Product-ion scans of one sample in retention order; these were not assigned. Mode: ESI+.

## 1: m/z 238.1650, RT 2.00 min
98.0687 48
215.0426 100

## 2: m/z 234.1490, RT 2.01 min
79.0931 1
84.9600 1
88.0217 1
102.9966 1
128.0702 1
153.9564 1
188.1064 2
210.9499 2
234.1487 100

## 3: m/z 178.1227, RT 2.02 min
91.0543 13
119.0492 41
178.1227 100

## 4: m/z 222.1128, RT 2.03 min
91.0542 8
105.9291 1
118.0413 1
119.0492 27
135.0439 7
139.0488 1
163.0390 25
163.0753 2
164.1431 2
176.1060 2
178.1228 27
191.0809 3
204.1018 2
204.1379 2
209.0922 2
222.1123 100

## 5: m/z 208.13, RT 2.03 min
84.9599 100
91.0543 24
102.9704 13
107.0493 5
116.0708 2
120.9810 2
125.9864 18
131.0489 2
143.9969 27
149.0599 40
174.9852 13
184.9694 66
190.1229 2

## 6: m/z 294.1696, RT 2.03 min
172.2066 1
234.1493 2
249.1213 1
258.1510 1
276.1211 1
277.1187 1
294.1700 100

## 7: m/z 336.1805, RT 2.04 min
140.0702 2
164.1437 1
176.0925 2
194.2217 1
218.1168 1
225.0142 1
275.1016 1
291.1335 2
318.1072 2
318.1433 5
318.1767 2
319.1300 2
336.1806 100

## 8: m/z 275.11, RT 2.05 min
128.1070 6
177.8105 2
210.9507 3
243.0828 6
257.1287 3
275.1091 100

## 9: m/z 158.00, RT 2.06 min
78.9973 13
97.0077 36
106.9920 58
125.0026 100
158.0029 2

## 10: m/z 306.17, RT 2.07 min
94.9918 1
104.0317 1
243.1340 1
247.0707 1
274.1554 1
288.1299 1
288.1599 4
306.1699 100

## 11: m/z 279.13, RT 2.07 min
75.0620 9
111.0440 8
149.0235 86
149.0971 9
157.1714 9
163.0865 14
163.1104 11
174.1873 9
215.1393 17
216.1026 11
217.1184 15
229.0969 9
233.0925 10
235.1475 9
237.9077 14
239.7651 10
243.1125 9
245.2383 12
246.1015 8
247.1069 17
261.1235 100

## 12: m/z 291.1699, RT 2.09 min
255.1497 3
273.1263 4
273.1595 100
291.1711 86

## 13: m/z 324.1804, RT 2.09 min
88.9251 1
93.8767 1
111.0440 1
114.9728 1
122.0965 1
180.1399 1
265.0490 1
265.0815 1
279.1351 2
306.1017 2
306.1400 2
306.1731 1
307.0956 1
307.1275 2
324.1807 100

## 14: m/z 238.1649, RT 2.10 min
107.0700 59
117.0694 40
152.0709 62
155.9594 46
164.1061 46
192.1015 100
202.0890 47
215.0415 48
216.0157 47
220.0967 66
220.1330 83
220.1696 56

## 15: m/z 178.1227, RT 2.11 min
91.0543 12
119.0492 43
178.1226 100

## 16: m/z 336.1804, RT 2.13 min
159.1161 1
176.0915 5
196.8250 1
246.1537 1
273.1217 2
291.1337 1
318.0964 1
318.1410 2
318.1740 2
319.1288 2
336.1805 100

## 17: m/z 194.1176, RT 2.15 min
107.0493 3
135.0441 47
137.0821 1
148.1122 1
170.9729 2
194.1181 100

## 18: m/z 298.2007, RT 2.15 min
80.0498 5
83.0857 10
88.0393 5
91.9323 2
93.0697 3
95.0858 3
97.0290 3
111.0810 2
113.0964 3
118.0193 2
126.0552 32
136.0620 10
137.0961 13
142.8450 2
143.1749 2
164.1074 9
168.1022 26
186.1127 58
193.1590 4
239.1378 2
240.1599 8
247.2080 2
280.1298 4
280.1901 42
281.1109 3
298.2017 100

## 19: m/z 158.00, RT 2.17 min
78.9973 14
97.0077 35
106.9920 55
125.0026 100
158.0031 2

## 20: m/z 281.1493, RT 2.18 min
147.0916 1
165.1021 1
166.0727 2
245.1286 26
263.1030 2
263.1390 20
264.0852 1
264.1233 1
281.1495 100

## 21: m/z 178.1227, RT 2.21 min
91.0543 12
119.0492 44
178.1226 100

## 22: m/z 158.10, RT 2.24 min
78.9973 6
97.0077 15
106.9920 24
111.9683 1
125.0026 41
158.0966 100

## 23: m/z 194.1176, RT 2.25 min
107.0492 5
135.0440 51
137.0824 1
141.9706 1
148.1121 3
170.9733 2
176.1072 2
194.1180 100

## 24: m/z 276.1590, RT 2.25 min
217.0982 1
232.1333 1
234.9504 1
258.1491 3
276.1595 100

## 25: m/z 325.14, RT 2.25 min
85.0287 4
106.9548 2
109.0646 2
122.0714 3
124.0760 3
127.0474 2
128.0714 2
133.1017 2
135.0803 3
136.0754 3
140.0703 2
161.0963 4
173.0962 4
177.0899 3
186.0575 3
189.0915 3
201.0909 4
218.0810 2
218.1175 5
220.0968 4
234.1143 3
237.0868 3
244.2080 2
246.1125 3
251.1035 3
261.1260 4
262.1073 4
263.1387 3
279.1336 6
280.1161 4
289.1140 12
307.0919 7
307.1285 42
307.1630 7
308.1124 6
325.1394 100

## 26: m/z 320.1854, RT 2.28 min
107.0488 1
150.0909 1
168.0669 1
216.1027 1
217.0988 1
246.1488 1
261.0864 1
261.1212 1
302.1097 2
302.1453 5
302.1794 1
303.0975 1
303.1331 2
313.9808 1
320.1861 100

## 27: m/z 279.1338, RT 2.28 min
87.0442 2
99.0442 1
111.0445 2
114.0548 1
116.0710 7
123.0801 1
136.0757 6
138.0554 1
146.0602 1
149.0236 9
159.1171 1
163.0867 1
173.0958 2
215.1203 1
219.1143 1
220.0938 1
233.0917 5
233.1284 4
234.1128 2
235.1434 1
247.1076 1
261.0869 4
261.1231 17
261.1516 1
262.1064 2
262.1418 1
279.1344 100

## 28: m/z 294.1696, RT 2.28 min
124.0760 1
132.0576 1
202.1222 1
234.1495 1
248.1655 1
249.1256 1
276.1272 1
276.1596 2
277.1192 1
277.1516 1
294.1700 100

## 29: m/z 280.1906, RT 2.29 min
89.0597 1
136.0747 1
142.0166 1
144.9892 1
147.0914 1
154.0499 1
165.1028 1
192.1026 1
222.1133 1
234.1490 1
235.1077 1
244.9338 1
262.1494 1
262.1810 1
280.1904 100

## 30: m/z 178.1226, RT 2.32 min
91.0543 13
119.0493 42
178.1227 100

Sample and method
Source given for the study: environmental samples
Instrument: Q Exactive
Preparation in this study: Seawater dissolved organic matter extracted by solid phase extraction on PPL cartridges; analysed by LC-MS/MS on a Q Exactive.
Sample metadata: material: coral reef seawater dissolved organic matter; extract: PPL solid phase extraction; setting: coral reef
Dataset: Coral Reef DOM - HRAMP
MassIVE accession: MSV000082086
